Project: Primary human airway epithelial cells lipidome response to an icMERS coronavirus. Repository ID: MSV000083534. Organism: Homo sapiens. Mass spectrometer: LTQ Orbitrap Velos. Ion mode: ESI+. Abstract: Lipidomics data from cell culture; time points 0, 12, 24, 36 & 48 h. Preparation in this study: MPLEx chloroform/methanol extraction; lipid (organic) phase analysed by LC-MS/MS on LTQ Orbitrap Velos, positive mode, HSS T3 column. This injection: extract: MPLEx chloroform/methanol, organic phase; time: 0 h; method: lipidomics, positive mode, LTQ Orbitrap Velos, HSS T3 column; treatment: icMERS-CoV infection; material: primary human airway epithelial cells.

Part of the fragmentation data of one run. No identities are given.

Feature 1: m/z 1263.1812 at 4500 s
strong (>30%): 1245.320 1246.349
medium (5-30%): 531.720 681.848 1008.284 1122.204 1164.441 1203.301 1233.106
weak (<5%): 407.484 503.551 543.583 551.689 789.767 1040.332 1090.456 1133.364 1204.482

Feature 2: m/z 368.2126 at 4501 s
strong (>30%): 132.138

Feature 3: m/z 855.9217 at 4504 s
strong (>30%): 838.027
medium (5-30%): 309.259 533.509 547.684 561.715 573.705 581.744 599.653 603.817 673.878 687.933 771.967 782.101 785.994 800.109 809.923 829.163 838.919

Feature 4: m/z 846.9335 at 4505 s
strong (>30%): 590.785 829.115 830.088
medium (5-30%): 300.312 534.751 535.737 547.666 575.668 576.936 591.752 594.860 787.000

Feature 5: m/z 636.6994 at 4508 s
strong (>30%): 356.430
medium (5-30%): 618.817
weak (<5%): 357.271 619.775

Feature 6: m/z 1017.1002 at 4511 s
strong (>30%): 981.811 982.489 999.237 1000.215
medium (5-30%): 493.392 495.650 548.920 577.693 596.559 605.818 691.922 717.657 855.348 875.740 941.114 958.023 959.070 964.311

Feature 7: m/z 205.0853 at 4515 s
strong (>30%): 149.080 163.090 187.213
medium (5-30%): 104.134 121.124 135.150 146.142 148.126 164.127 169.125 177.164 188.171
weak (<5%): 113.037 144.181 172.188

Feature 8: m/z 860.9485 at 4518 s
strong (>30%): 300.325 356.388 860.954
medium (5-30%): 282.314 296.330 328.358 338.376 352.392 842.939
weak (<5%): 106.906 272.295 324.361 332.840 343.774 348.244 610.274 648.896 776.088

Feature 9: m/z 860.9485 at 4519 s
strong (>30%): 300.362 356.384 843.142 844.072
medium (5-30%): 296.323 800.949
weak (<5%): 272.231 301.356 369.373 561.556 594.423 604.703 608.335 706.953 773.601 802.753 824.728 844.895

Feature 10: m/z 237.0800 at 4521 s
strong (>30%): 116.968 195.036
medium (5-30%): 237.083
weak (<5%): 134.978

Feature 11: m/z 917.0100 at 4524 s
strong (>30%): 917.019
medium (5-30%): 100.079 109.101 111.117 176.168 179.859 193.930 319.980 335.327 356.391 381.960 463.217 590.658 604.675 605.673 646.726 832.301 898.993

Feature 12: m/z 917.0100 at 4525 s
strong (>30%): 899.030 900.084
medium (5-30%): 881.568 882.246
weak (<5%): 356.429 549.409 604.797 660.681 819.481 856.959 857.881 858.857 859.929 873.592 901.030 907.444

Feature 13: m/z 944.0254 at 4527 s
strong (>30%): 927.337 928.158
medium (5-30%): 884.883 910.170 926.519
weak (<5%): 211.213 370.442 843.140 859.917 886.821 889.111 901.102 902.013 907.849 909.036

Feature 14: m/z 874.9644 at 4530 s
strong (>30%): 575.733 857.140 858.106
medium (5-30%): 562.779 564.013 577.699 590.878 601.775 603.729 815.027 816.898
weak (<5%): 605.730 618.918 689.826 838.931 841.678 859.020 866.155

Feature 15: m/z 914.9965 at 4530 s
strong (>30%): 914.998
medium (5-30%): 95.085 97.101 109.101 123.116 412.181
weak (<5%): 93.942 97.969 137.133 141.988 418.513 743.682 773.884 872.303

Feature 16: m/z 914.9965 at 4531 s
strong (>30%): 897.059 898.127
medium (5-30%): 629.713 641.781 880.116
weak (<5%): 630.747 758.177 814.414 817.074 829.913 842.185 855.040 857.058 868.926 871.894 879.078 898.824 906.330

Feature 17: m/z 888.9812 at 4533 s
strong (>30%): 871.115 872.046
medium (5-30%): 604.848 605.787 608.742 617.648 632.903 734.957 804.165 812.619 828.758 829.850 831.037 844.900 852.985 858.665 859.464 881.017

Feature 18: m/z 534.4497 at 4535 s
strong (>30%): 516.461 517.546
medium (5-30%): 175.109 393.434 447.517 449.300 473.814 474.826 475.716 476.652 477.554 489.544 492.272 498.417 499.312 506.945 511.951 526.072

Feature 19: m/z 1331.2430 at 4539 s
strong (>30%): 1315.474
medium (5-30%): 407.493 1314.636
weak (<5%): 465.514 616.831 736.983 750.946 756.005 913.087 958.994 1009.345 1105.268 1191.401 1272.521 1273.613 1300.756 1313.759 1316.314

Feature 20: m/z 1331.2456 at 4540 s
strong (>30%): 1314.349
medium (5-30%): 395.438
weak (<5%): 409.477 423.500 477.550 533.631 625.726 669.750 681.834 687.882 733.773 749.894 886.019 1008.101 1041.928 1090.281 1246.359 1315.416

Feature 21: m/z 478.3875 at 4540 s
strong (>30%): 322.914 360.838 419.852
medium (5-30%): 167.993 263.901 281.911 304.904 359.840 418.856 437.861
weak (<5%): 102.127 109.101 264.910 298.919 333.306 358.274 361.095 364.898

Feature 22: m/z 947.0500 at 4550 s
strong (>30%): 929.266 930.119
medium (5-30%): 887.081
weak (<5%): 590.776 591.852 592.730 593.791 607.233 649.529 861.801 902.977 911.180 924.246 928.188

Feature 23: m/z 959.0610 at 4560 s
strong (>30%): 941.534 942.291
medium (5-30%): 659.861 898.992 901.077 914.903 924.066 927.065 940.370
weak (<5%): 225.255 602.802 704.822 874.025 879.054 881.224 883.266 922.937 949.932

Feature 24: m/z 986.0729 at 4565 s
strong (>30%): 969.392 970.179
medium (5-30%): 603.660 604.919 685.545 687.882 901.998 928.035 928.964 931.318 942.678 952.102 968.502 970.990
weak (<5%): 618.635 890.090 926.396 927.288

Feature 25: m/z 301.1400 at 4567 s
strong (>30%): 241.232 255.261 283.259 284.175
medium (5-30%): 171.194 186.060 189.086 213.217 227.215 244.263 245.194 253.261 257.126 259.231 273.236
weak (<5%): 133.164 223.240 269.334

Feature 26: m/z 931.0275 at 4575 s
strong (>30%): 631.670 913.333 914.175
medium (5-30%): 590.981 603.754 604.664 605.952 618.816 619.849 629.796 647.000 828.864 845.833 859.414 870.879 895.110 896.029 912.421

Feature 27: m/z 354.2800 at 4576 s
strong (>30%): 103.050 118.112 175.092 337.273
medium (5-30%): 336.405
weak (<5%): 294.340

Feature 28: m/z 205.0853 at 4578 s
strong (>30%): 148.992 163.081 187.177
medium (5-30%): 121.117 123.161 143.162 145.135 147.135 148.092 164.074 170.092
weak (<5%): 131.118 146.092

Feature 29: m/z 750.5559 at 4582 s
strong (>30%): 300.344 301.374 390.279 661.949 707.703 732.113 732.857
medium (5-30%): 340.810 494.397 577.816 619.945 632.713 662.869 663.847 665.427 692.615 706.450 733.801

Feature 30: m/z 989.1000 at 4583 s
strong (>30%): 972.194
medium (5-30%): 929.218 932.080 970.894
weak (<5%): 421.388 577.726 593.761 603.261 650.825 687.933 689.769 773.752 794.667 868.166 903.929 926.325 952.267 953.911

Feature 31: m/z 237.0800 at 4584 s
strong (>30%): 116.968 195.036
medium (5-30%): 237.083
weak (<5%): 134.978

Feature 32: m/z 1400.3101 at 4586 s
strong (>30%): 1383.527
medium (5-30%): 341.403 423.663 476.715 520.533 531.687 532.733 557.710 558.601 955.091 956.433 1010.163 1091.279 1191.359 1233.502 1301.641 1357.914 1382.681

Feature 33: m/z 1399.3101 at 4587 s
strong (>30%): 1382.587
medium (5-30%): 477.531 503.680 655.952 681.709 817.921 884.001 892.073 1036.372 1146.302 1147.227 1381.700
weak (<5%): 499.455 517.720 687.899 873.991 954.220 1090.174

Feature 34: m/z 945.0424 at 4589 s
strong (>30%): 928.021
medium (5-30%): 926.832
weak (<5%): 211.228 794.902 859.874 885.181 899.703 909.218 910.098 928.801

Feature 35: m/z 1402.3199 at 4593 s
strong (>30%): 1344.720 1384.715 1385.615
medium (5-30%): 328.337 557.688 684.858 875.122 1175.169 1291.629 1317.264 1339.870 1342.582 1343.781 1345.992 1383.747 1386.372 1386.990 1394.524

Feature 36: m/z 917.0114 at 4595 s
strong (>30%): 899.076 900.117
medium (5-30%): 493.576 589.465 592.862 660.853 666.894 821.558 829.089 832.513 854.331 856.933 858.970 871.793 874.916 881.889 888.015 900.770

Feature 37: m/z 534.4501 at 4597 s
strong (>30%): 474.188 516.470 517.479
medium (5-30%): 155.100 296.340 415.999 420.433 447.353 449.358 462.901 472.553 475.307 476.437 489.449 490.435 492.330 493.302 502.540

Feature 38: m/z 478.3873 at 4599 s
strong (>30%): 322.914 360.838 419.852
medium (5-30%): 263.901 281.911 304.903 418.857
weak (<5%): 95.086 109.101 142.124 155.811 156.059 167.993 200.881 228.047 408.292 437.859 475.511

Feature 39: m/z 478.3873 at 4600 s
strong (>30%): 460.505 461.339
medium (5-30%): 138.154 349.310 393.369 415.326 418.188 419.319 420.205 423.190 433.791 437.137 442.314 443.225
weak (<5%): 337.260 338.294 404.454 462.436

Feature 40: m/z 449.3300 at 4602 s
strong (>30%): 95.086 97.102 109.101 123.117 149.022 285.725 410.809

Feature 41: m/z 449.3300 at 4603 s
strong (>30%): 290.175 431.406
medium (5-30%): 141.188 142.077 143.007 291.290 308.346 309.362 337.362 361.371 365.230 385.467 389.276 390.740 392.383 407.347 432.486 433.432

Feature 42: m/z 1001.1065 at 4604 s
strong (>30%): 983.036 984.064
medium (5-30%): 281.075 354.767 436.427 651.536 745.828 838.715 871.307 915.993 916.956 941.158 945.280 957.632 965.169 966.287 984.968 990.311

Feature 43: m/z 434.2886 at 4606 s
strong (>30%): 374.282 416.348 417.341
medium (5-30%): 127.168 141.171 275.232 276.240 289.169 307.284 323.008 324.680 335.261 346.010 349.239 376.273 392.275 399.375 426.174

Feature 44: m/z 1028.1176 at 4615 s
strong (>30%): 1011.125 1012.186
medium (5-30%): 312.169 591.462 632.808 777.980 794.791 830.807 859.262 910.830 924.762 933.059 969.267 969.952 988.006 993.032 997.216 999.092

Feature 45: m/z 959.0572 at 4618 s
strong (>30%): 959.061
medium (5-30%): 209.819 258.026 306.238 646.725 907.712 941.058
weak (<5%): 186.976 200.256 200.763 353.350 372.015 432.956 550.413 673.429

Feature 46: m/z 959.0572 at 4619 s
strong (>30%): 941.117 942.278
medium (5-30%): 646.955 898.738 901.201 925.326 940.431 943.364
weak (<5%): 396.473 603.683 659.827 675.697 707.490 776.631 874.716 924.060 929.362 950.191

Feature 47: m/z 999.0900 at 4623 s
strong (>30%): 686.969 939.199 981.204 982.248
medium (5-30%): 657.820 658.805 659.781 685.911 747.950 763.665 886.987 897.367 901.309 914.090 943.124 963.182 964.155 970.418

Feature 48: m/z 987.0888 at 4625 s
strong (>30%): 970.190
medium (5-30%): 901.849 969.170
weak (<5%): 463.711 603.581 673.694 855.858 902.600 910.075 926.741 941.171 951.214 957.526 967.773 970.908 974.554

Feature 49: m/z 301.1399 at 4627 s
strong (>30%): 283.273 284.254
medium (5-30%): 115.115 135.090 140.172 141.121 179.063 189.111 201.196 209.164 226.226 227.194 244.132 250.242 255.258 258.187 259.123 273.301

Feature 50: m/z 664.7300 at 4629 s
strong (>30%): 608.529 646.880
medium (5-30%): 551.538 552.434 607.561 609.237 629.598 647.890
weak (<5%): 605.021

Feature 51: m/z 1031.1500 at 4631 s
strong (>30%): 1013.196 1014.153
medium (5-30%): 688.682 698.638 711.822 798.078 848.339 869.678 881.935 884.272 970.906 971.935 985.936 987.344 989.145 995.302 996.291 1014.821

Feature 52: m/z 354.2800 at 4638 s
strong (>30%): 103.062 118.103 175.072 337.263
medium (5-30%): 336.371
weak (<5%): 294.358

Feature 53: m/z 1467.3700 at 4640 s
strong (>30%): 990.040 1340.681 1393.675 1449.658 1450.578
medium (5-30%): 349.342 420.510 1012.215 1063.959 1079.195 1202.482 1282.159 1294.755 1369.244 1370.391 1397.501 1407.214 1424.432

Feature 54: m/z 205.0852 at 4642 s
strong (>30%): 148.973 163.046 187.129
medium (5-30%): 104.141 121.132 146.810 148.100 163.923 169.059 176.206 177.230 188.234
weak (<5%): 71.022 101.042 133.111 135.121

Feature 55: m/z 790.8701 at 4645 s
strong (>30%): 300.325
medium (5-30%): 121.028 184.073 338.377 534.595 790.876
weak (<5%): 282.315 772.847

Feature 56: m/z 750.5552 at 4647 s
strong (>30%): 390.422 707.636 732.810 733.664
medium (5-30%): 387.271 427.815 627.720 651.759 652.702 665.409 690.703 692.550 702.393 706.746 708.540 714.516 721.078 732.131

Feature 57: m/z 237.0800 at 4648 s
strong (>30%): 116.968 195.036
medium (5-30%): 237.083
weak (<5%): 134.978

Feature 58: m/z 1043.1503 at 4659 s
strong (>30%): 1025.169 1026.313
medium (5-30%): 567.544 788.701 790.824 809.658 812.990 887.021 887.951 958.561 978.094 983.250 984.083 985.255 1000.532 1007.512 1008.295 1012.031

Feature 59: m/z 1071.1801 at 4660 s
strong (>30%): 1053.147 1053.927
medium (5-30%): 632.790 722.883 799.771 867.902 898.839 939.987 958.984 965.590 986.597 1001.295 1011.471 1013.682 1027.185 1036.206 1038.406 1054.700

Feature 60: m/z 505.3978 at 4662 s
strong (>30%): 445.449 487.437 497.201
medium (5-30%): 283.166 343.153 355.271 403.428 417.269 420.310 431.270 446.413 447.237 448.362 457.291 461.422 469.482 488.487 489.270

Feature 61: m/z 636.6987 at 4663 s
strong (>30%): 618.805 619.719
medium (5-30%): 581.387
weak (<5%): 325.401 576.530 578.593 620.335

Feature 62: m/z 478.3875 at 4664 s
strong (>30%): 322.914 360.838 419.852
medium (5-30%): 263.900 281.910 304.903 418.855
weak (<5%): 167.993 222.090 379.881 394.847 437.861 451.054

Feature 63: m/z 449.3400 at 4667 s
strong (>30%): 95.086 109.101 123.117 149.023 373.297
medium (5-30%): 109.060 133.987 181.970 226.176 325.794

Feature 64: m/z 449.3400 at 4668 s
strong (>30%): 290.261 431.415 432.316
medium (5-30%): 141.049 142.131 289.226 291.344 309.275 335.292 337.284 364.154 365.147 389.348 390.314 391.255 413.375 430.454 433.243

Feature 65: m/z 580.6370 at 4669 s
strong (>30%): 562.687 563.704
medium (5-30%): 296.322 324.356 325.351 352.435 520.447 521.441 571.673

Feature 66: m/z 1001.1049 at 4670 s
strong (>30%): 983.189 984.251
medium (5-30%): 687.616 729.878 748.769 758.768 791.845 810.816 878.136 908.611 916.349 927.197 935.290 941.197 942.021 943.223 953.094 984.978

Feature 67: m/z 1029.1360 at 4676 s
strong (>30%): 1011.133 1012.235
medium (5-30%): 685.623 688.854 835.729 854.953 894.887 897.639 910.226 912.981 941.197 944.431 969.629 993.090 999.133 1012.949 1020.285 1021.161

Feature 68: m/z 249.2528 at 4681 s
strong (>30%): 118.122 132.138

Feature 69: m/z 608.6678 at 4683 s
strong (>30%): 590.777 591.769
medium (5-30%): 296.358
weak (<5%): 552.479

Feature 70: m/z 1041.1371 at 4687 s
strong (>30%): 956.165 1005.334 1023.233 1024.255
medium (5-30%): 533.363 534.022 561.734 701.644 821.596 829.813 851.991 906.549 925.898 935.844 953.522 980.800 981.958 1006.333

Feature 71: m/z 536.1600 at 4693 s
strong (>30%): 149.044 281.050 299.061 415.035 417.856 476.869
medium (5-30%): 167.055 221.084 223.063 320.918 322.914 341.016 344.976 358.843 359.028 451.861 476.758 503.108

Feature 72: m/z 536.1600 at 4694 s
strong (>30%): 503.164 519.123
medium (5-30%): 281.071 476.811
weak (<5%): 475.846 517.561 519.798

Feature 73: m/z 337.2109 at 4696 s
strong (>30%): 319.257
medium (5-30%): 125.101 179.054 205.157 225.224 233.138 238.255 253.127 277.301 279.246 280.253 291.330 295.310 296.219 301.336 303.241 320.193
weak (<5%): 234.297

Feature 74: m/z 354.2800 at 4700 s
strong (>30%): 103.114 175.144 337.356
weak (<5%): 294.341
